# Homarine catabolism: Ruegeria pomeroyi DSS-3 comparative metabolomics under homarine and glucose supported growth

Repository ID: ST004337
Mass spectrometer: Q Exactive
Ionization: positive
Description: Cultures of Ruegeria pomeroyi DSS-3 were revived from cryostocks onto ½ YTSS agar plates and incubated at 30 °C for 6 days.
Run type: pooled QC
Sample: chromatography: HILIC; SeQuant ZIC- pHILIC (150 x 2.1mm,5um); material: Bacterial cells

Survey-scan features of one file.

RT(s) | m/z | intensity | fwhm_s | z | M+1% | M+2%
953 | 159.0616 | 1.8e4 | 48 | - | - | -
953 | 157.9796 | 1.7e4 | 45 | - | - | -
954 | 243.2070 | 1.6e4 | 18 | - | - | -
955 | 136.9464 | 2.3e4 | 78 | - | - | -
955 | 130.9667 | 1.9e4 | 33 | - | - | -
956 | 124.0760 | 2.0e4 | 13 | - | - | -
957 | 106.0530 | 1.9e4 | 34 | - | - | -
957 | 82.5377 | 1.9e4 | 9 | - | - | -
958 | 75.1005 | 8.2e4 | 43 | - | - | -
958 | 288.9246 | 1.6e4 | 19 | - | - | -
959 | 233.9805 | 1.7e4 | 103 | - | - | -
959 | 108.0578 | 1.6e4 | 40 | - | - | -
959 | 94.5459 | 4.8e4 | 13 | - | - | -
960 | 278.9950 | 3.2e4 | 121 | - | - | -
960 | 220.9903 | 2.1e4 | 33 | - | - | -
960 | 266.9555 | 1.6e4 | 14 | - | - | -
964 | 94.5463 | 4.4e4 | 10 | - | - | -
964 | 103.9561 | 1.7e4 | 35 | - | - | -
965 | 223.0504 | 1.7e4 | 31 | - | - | -
969 | 221.0711 | 2.1e4 | 26 | - | - | -
969 | 158.0151 | 1.8e4 | 65 | - | - | -
970 | 151.0968 | 1.8e4 | 106 | - | - | -
970 | 392.2878 | 1.6e4 | 39 | - | - | -
972 | 114.5587 | 5.7e4 | 72 | - | - | -
973 | 95.0496 | 2.7e4 | 12 | - | - | -
974 | 167.0679 | 6.1e4 | 581 | - | - | -
974 | 390.9398 | 1.6e4 | 11 | - | - | -
975 | 165.0305 | 2.5e4 | 39 | - | - | -
975 | 86.0971 | 1.6e4 | 17 | - | - | -
976 | 144.9276 | 4.3e4 | 178 | - | - | -
977 | 94.5460 | 3.8e4 | 14 | - | - | -
977 | 115.0870 | 2.3e4 | 10 | - | - | -
981 | 187.9782 | 1.8e4 | 81 | - | - | -
982 | 122.5474 | 4.7e4 | 56 | - | - | -
982 | 101.1078 | 3.4e4 | 235 | - | - | -
983 | 437.9967 | 2.8e4 | 53 | - | - | -
983 | 245.9687 | 2.6e4 | 141 | - | - | -
983 | 164.0336 | 1.8e4 | 80 | - | - | -
983 | 193.1589 | 1.8e4 | 30 | - | - | -
984 | 80.0502 | 9.5e4 | 149 | - | - | -
